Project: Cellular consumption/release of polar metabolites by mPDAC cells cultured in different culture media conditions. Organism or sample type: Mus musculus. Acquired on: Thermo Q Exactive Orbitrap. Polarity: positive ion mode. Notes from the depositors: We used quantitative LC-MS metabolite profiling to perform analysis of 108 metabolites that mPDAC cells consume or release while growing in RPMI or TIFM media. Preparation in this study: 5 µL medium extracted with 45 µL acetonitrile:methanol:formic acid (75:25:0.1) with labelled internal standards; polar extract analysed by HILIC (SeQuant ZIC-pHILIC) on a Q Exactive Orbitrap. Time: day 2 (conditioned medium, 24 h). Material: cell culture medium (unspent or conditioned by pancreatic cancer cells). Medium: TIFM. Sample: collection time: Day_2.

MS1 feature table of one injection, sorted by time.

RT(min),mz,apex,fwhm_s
8.87,171.106,3.9e4,8
8.89,212.114,1.3e5,11
8.89,197.151,8.6e4,10
8.89,148.061,7.5e4,18
8.89,292.153,6.3e4,8
8.89,316.189,4.8e4,12
8.89,247.167,4.1e4,13
8.89,74.060,4.1e4,22
8.91,334.141,9.1e4,10
8.91,199.083,8.9e4,11
8.91,272.127,6.8e4,11
8.91,423.991,5.5e4,7
8.91,189.149,4.9e4,17
8.91,648.464,4.6e4,12
8.91,686.200,4.2e4,17
8.93,357.136,1.6e5,11
8.93,263.136,1.1e5,11
8.93,260.975,8.4e4,8
8.93,147.077,7.1e4,24
8.93,337.135,6.6e4,12
8.93,140.119,4.4e4,16
8.93,154.087,3.7e4,20
8.95,205.069,2.7e5,13
8.95,240.990,6.5e4,7
8.95,199.170,6.0e4,17
8.95,118.082,4.5e4,11
8.97,320.167,6.1e5,12
8.97,233.064,4.7e5,16
8.97,238.993,1.6e5,10
8.97,253.079,1.2e5,11
8.97,120.056,4.4e4,12
8.97,115.123,4.4e4,24
8.97,314.147,4.1e4,16
8.97,186.113,3.8e4,25
8.99,203.016,3.4e5,11
8.99,687.203,2.4e5,14
8.99,181.034,1.4e5,8
8.99,254.070,1.3e5,16
8.99,376.898,6.5e4,17
8.99,319.163,5.4e4,6
8.99,500.891,4.8e4,20
8.99,638.039,4.8e4,10
8.99,330.203,4.7e4,8
9.01,722.979,1.1e5,6
9.01,91.059,9.9e4,12
9.01,131.082,9.3e4,14
9.01,720.982,8.5e4,6
9.01,302.137,7.8e4,11
9.01,724.975,6.7e4,7
9.03,720.021,2.5e5,17
9.03,159.052,1.9e5,8
9.03,228.108,1.4e5,16
9.03,176.078,8.3e4,8
9.03,583.175,4.9e4,13
9.03,391.962,4.6e4,26
9.05,714.029,1.3e5,17
9.07,362.085,1.3e5,10
9.07,265.159,4.7e4,16
9.07,289.335,4.0e4,14
9.07,361.088,3.8e4,8
9.09,353.234,1.1e5,14
9.09,552.061,9.3e4,11
9.09,336.054,6.1e4,12
9.09,444.058,5.9e4,10
9.09,448.052,4.3e4,12
9.09,196.007,3.8e4,14
9.09,192.139,3.7e4,24
9.11,717.062,7.0e5,14
9.11,707.077,1.7e5,13
9.11,340.048,1.1e5,12
9.11,873.076,8.7e4,10
9.11,554.057,8.5e4,10
9.11,871.079,6.8e4,8
9.11,553.061,6.4e4,10
9.11,179.041,5.0e4,10
9.11,501.056,5.0e4,12
9.11,194.010,4.8e4,12
9.11,79.451,4.4e4,8
9.11,342.045,4.2e4,7
9.11,550.066,3.9e4,11
9.13,709.074,6.7e5,13
9.13,719.059,2.7e5,14
9.13,130.050,1.5e5,17
9.13,874.075,1.3e5,10
9.13,338.051,1.1e5,13
9.13,872.077,8.0e4,8
9.13,605.064,7.0e4,10
9.13,446.055,6.2e4,12
9.13,198.011,5.8e4,15
9.13,79.229,5.8e4,13
9.13,177.044,4.9e4,10
9.13,606.063,4.6e4,7
9.13,79.007,4.5e4,8
9.13,285.048,4.3e4,11
9.15,226.069,7.2e4,11
9.15,171.077,7.1e4,21
9.15,497.061,4.9e4,10
9.17,247.141,4.7e4,8
9.19,212.150,5.0e4,26
9.19,343.007,4.5e4,13
9.19,723.052,3.7e4,12
9.21,716.026,2.8e5,17
9.21,212.087,1.2e5,23
9.21,722.979,8.8e4,6
9.21,219.098,7.8e4,5
9.21,499.058,7.2e4,12
9.21,724.014,6.9e4,17
9.21,300.203,6.9e4,5
9.21,344.229,4.4e4,12
9.23,203.053,6.2e5,11
9.23,302.072,4.1e5,9
9.23,718.023,3.5e5,18
9.23,244.080,3.5e5,9
9.23,233.064,2.3e5,7
9.23,204.118,1.6e5,8
9.23,135.067,1.2e5,14
9.23,179.105,1.0e5,14
9.23,178.109,1.0e5,6
9.23,301.075,9.8e4,5
9.23,207.107,6.3e4,4
9.23,215.103,6.3e4,6
9.25,212.113,4.8e5,8
9.25,136.079,4.7e5,7
9.25,227.125,4.5e5,8
9.25,254.116,3.3e5,8
9.25,261.122,2.3e5,8
9.25,209.073,2.3e5,7
9.25,236.105,2.1e5,7
9.25,214.100,1.8e5,23
9.25,271.143,1.7e5,7
9.25,212.104,1.6e5,6
9.25,129.104,1.6e5,7
9.25,330.171,1.2e5,6
9.25,335.012,1.1e5,6
9.25,122.078,9.7e4,8
9.25,250.989,9.0e4,5
9.25,753.783,8.1e4,6
9.25,142.087,5.2e4,6
9.27,131.091,9.4e5,8
9.27,147.115,8.8e5,11
9.27,119.072,8.4e5,8
9.27,166.098,3.2e5,48
9.27,149.115,2.9e5,7
9.27,212.106,1.8e5,11
9.27,166.087,8.7e4,6
9.27,195.089,8.7e4,19
9.27,271.359,8.1e4,5
9.29,234.078,6.2e5,9
9.29,120.062,4.2e5,6
9.29,285.169,2.0e5,7
9.29,423.993,1.7e5,5
9.29,257.150,1.5e5,9
9.29,150.113,1.5e5,42
9.31,120.061,6.9e5,8
9.31,156.097,4.5e5,6
9.31,198.098,4.4e5,11
9.31,120.070,3.4e5,4
9.31,191.111,2.6e5,8
9.31,145.097,2.3e5,7
9.31,358.198,2.0e5,6
9.33,332.148,7.7e5,7
9.33,82.053,4.9e5,7
9.41,586.851,7.0e5,6
9.51,93.455,9.7e5,15
9.59,72.699,9.5e5,18
9.59,78.099,8.7e5,8
9.68,329.139,6.7e5,11
9.74,119.329,5.1e5,15
9.74,81.562,5.0e5,15
9.74,75.805,3.5e5,15
9.76,98.834,5.1e5,6
9.78,358.105,6.8e5,11
9.80,753.780,5.4e5,8
9.80,99.056,4.5e5,19
9.82,151.110,5.8e5,11
9.82,88.773,4.7e5,9
9.84,105.085,7.0e5,12
9.84,119.090,4.8e5,15
9.84,93.019,3.7e5,6
9.86,119.261,8.4e5,12
9.86,102.055,6.8e5,9
9.86,115.767,3.2e5,12
9.86,99.431,2.9e5,9
9.88,129.076,6.3e5,18
9.88,237.197,5.2e5,11
9.88,188.440,4.9e5,9
9.88,224.260,4.9e5,9
9.90,586.861,4.7e5,14
9.90,158.611,4.3e5,11
9.90,437.021,3.6e5,7
9.90,95.061,3.6e5,8
9.92,638.012,9.2e5,6
9.92,163.133,7.9e5,14
9.92,159.561,5.4e5,5
9.92,127.021,3.9e5,7
9.92,173.093,3.3e5,9
9.92,98.799,2.6e5,11
9.94,106.087,6.3e5,15
9.94,141.114,6.0e5,9
9.94,376.052,5.9e5,11
9.94,120.102,5.8e5,22
9.94,250.889,4.4e5,12
9.94,86.032,1.9e5,13
9.96,315.199,7.2e5,12
9.96,133.083,7.2e5,12
9.96,147.088,7.1e5,5
9.96,152.076,4.7e5,11
9.96,260.115,4.1e5,8
9.96,130.037,4.0e5,8
9.96,146.082,3.8e5,20
9.96,148.097,3.1e5,20
9.96,227.561,2.4e5,11
9.98,131.022,6.3e5,13
9.98,358.165,5.8e5,13
9.98,98.828,2.8e5,8
10.00,74.097,8.3e5,34
10.00,379.056,4.3e5,13
10.00,355.369,2.9e5,23
10.00,180.160,2.4e5,15
10.02,170.053,8.8e5,14
10.02,159.506,5.2e5,6
10.02,164.121,3.5e5,8
10.02,159.448,2.7e5,11
10.02,395.813,1.6e5,15
10.04,459.187,3.7e5,11
10.04,95.061,2.3e5,18
10.04,166.108,2.3e5,21
10.04,85.203,2.1e5,9
10.04,162.562,1.8e5,9
10.06,460.195,9.7e5,12
10.06,172.097,4.7e5,12
10.06,180.089,3.6e5,7
10.06,131.082,3.1e5,5
10.06,87.056,2.3e5,6
10.08,130.108,4.5e5,25
10.08,179.084,3.6e5,8
10.08,132.038,2.6e5,7
10.08,110.072,2.4e5,19
10.08,391.285,2.4e5,18
10.08,212.053,2.1e5,9
10.08,123.056,1.7e5,7
10.10,398.034,3.6e5,12
10.10,166.098,2.9e5,44
10.10,151.008,2.7e5,18
10.10,99.431,1.0e5,6
10.12,148.004,8.0e5,33
10.12,132.117,2.7e5,6
10.12,295.001,2.4e5,6
10.12,104.081,2.3e5,7
10.12,274.275,2.3e5,14
10.12,201.124,9.1e4,7
10.14,155.043,6.1e5,17
10.14,186.107,2.6e5,13
10.14,196.092,2.2e5,9
10.14,423.020,1.4e5,5
10.16,106.075,4.6e5,10
10.16,169.986,4.2e5,13
10.16,105.068,3.6e5,12
10.16,90.074,2.6e5,12
10.16,145.098,2.6e5,15
10.16,107.081,2.1e5,11
10.16,115.986,1.1e5,7
10.16,310.238,1.1e5,11
10.18,128.071,6.2e5,12
10.18,115.070,1.9e5,19
10.18,173.121,1.6e5,7
10.18,172.990,1.5e5,11
10.18,316.983,1.3e5,6
10.18,400.245,1.2e5,11
10.20,104.067,7.1e5,7
10.20,104.077,1.8e5,6
10.20,143.082,1.6e5,8
10.20,286.153,1.6e5,12
10.20,210.098,1.6e5,8
10.20,211.013,1.5e5,7
10.20,155.107,1.2e5,12
10.20,115.089,1.1e5,7
10.20,310.311,1.1e5,6
10.20,224.261,1.0e5,5
10.22,227.125,9.2e5,20
10.22,104.074,4.9e5,11
10.22,267.098,2.3e5,11
10.22,283.123,2.2e5,17
10.22,415.213,1.6e5,13
10.22,553.800,1.4e5,6
10.22,230.140,9.6e4,8
10.22,336.327,8.8e4,8
10.24,169.059,8.3e5,10
10.24,174.076,3.8e5,11
10.24,210.138,3.7e5,7
10.24,248.135,2.3e5,19
10.24,209.135,1.9e5,10
10.24,108.057,1.9e5,5
10.24,84.064,1.1e5,11
10.26,318.125,4.7e5,13
10.26,432.239,3.1e5,297
10.26,153.024,1.6e5,5
10.26,158.082,1.3e5,12
10.26,74.060,9.1e4,14
10.28,228.100,9.3e5,13
10.29,221.081,5.5e5,12
10.29,315.159,5.4e5,22
10.29,85.193,8.3e4,13
10.31,175.072,3.7e5,11
10.31,107.054,3.3e5,7
10.31,292.153,2.8e5,13
10.31,277.200,2.5e5,17
10.31,91.050,1.7e5,6
10.33,108.057,3.5e5,6
10.35,395.162,9.1e5,11
10.35,184.042,8.5e5,9
10.35,232.648,2.5e5,7
10.37,263.050,6.2e5,7
10.37,77.043,6.0e5,11
10.37,353.109,5.6e5,11
10.37,427.107,5.6e5,9
10.37,159.448,4.6e5,18
10.37,86.097,4.6e5,14
10.37,116.071,3.8e5,19
10.37,98.814,2.2e5,12
10.39,301.128,7.9e5,7
10.39,98.984,7.7e5,11
10.39,159.506,7.1e5,19
10.39,134.064,5.9e5,13
10.39,166.027,4.9e5,14
10.39,340.029,4.0e5,24
10.39,469.814,3.8e5,14
10.39,127.087,3.6e5,14
10.39,197.556,3.4e5,12
10.39,232.649,3.3e5,11
10.39,98.818,3.2e5,12
10.39,287.219,2.9e5,16
10.39,271.363,2.8e5,11
10.39,99.431,2.8e5,8
10.39,96.145,2.8e5,11
10.39,86.420,2.8e5,16
10.39,506.438,2.8e5,13
10.39,81.207,2.8e5,15
10.39,312.403,2.8e5,19
10.39,97.534,2.7e5,15
10.39,115.935,2.7e5,16
10.39,165.626,2.7e5,18
10.39,107.608,2.7e5,11
10.39,98.820,2.4e5,7
10.39,88.775,2.4e5,7
10.39,74.207,2.4e5,6
10.39,74.540,2.2e5,14
10.39,71.804,2.1e5,11
10.39,108.151,2.1e5,9
10.39,74.213,2.0e5,16
10.39,115.974,1.9e5,13
10.41,359.149,8.4e5,14
10.41,154.075,5.7e5,11
10.41,662.506,4.8e5,12
10.41,152.048,4.7e5,43
10.41,192.025,4.5e5,15
10.41,159.564,4.1e5,14
10.41,469.809,4.1e5,9
10.41,294.449,4.0e5,13
10.41,189.087,3.6e5,11
10.41,184.731,3.5e5,13
10.41,92.482,3.4e5,12
10.41,149.337,3.3e5,13
10.41,176.483,3.3e5,7
10.41,109.809,3.2e5,15
10.41,188.457,3.0e5,7
10.41,119.329,2.9e5,15
10.41,136.105,2.8e5,19
10.41,119.963,2.8e5,14
10.41,264.962,2.7e5,15
10.41,155.739,2.7e5,9
10.41,437.019,2.6e5,9
10.41,125.920,2.5e5,16
10.41,94.785,2.5e5,16
10.41,113.241,2.4e5,14
10.41,85.261,2.4e5,15
10.41,81.563,2.4e5,13
10.41,109.254,2.4e5,12
10.41,82.284,2.4e5,11
10.41,75.486,2.2e5,18
10.41,152.033,2.2e5,12
10.41,121.251,2.1e5,16
10.41,74.852,2.0e5,20
10.41,72.399,2.0e5,14
10.41,85.176,1.8e5,18
10.41,73.918,1.7e5,16
10.43,106.069,9.3e5,14
10.43,184.093,8.7e5,11
10.43,638.023,7.9e5,9
10.43,184.090,7.7e5,12
10.43,228.197,6.6e5,59
10.43,349.130,5.0e5,11
10.43,350.416,4.4e5,13
10.43,360.172,4.3e5,8
10.43,523.460,4.3e5,15
10.43,294.444,3.5e5,15
10.43,753.782,3.5e5,14
10.43,128.710,3.3e5,14
10.43,92.482,3.3e5,19
10.43,192.272,3.2e5,18
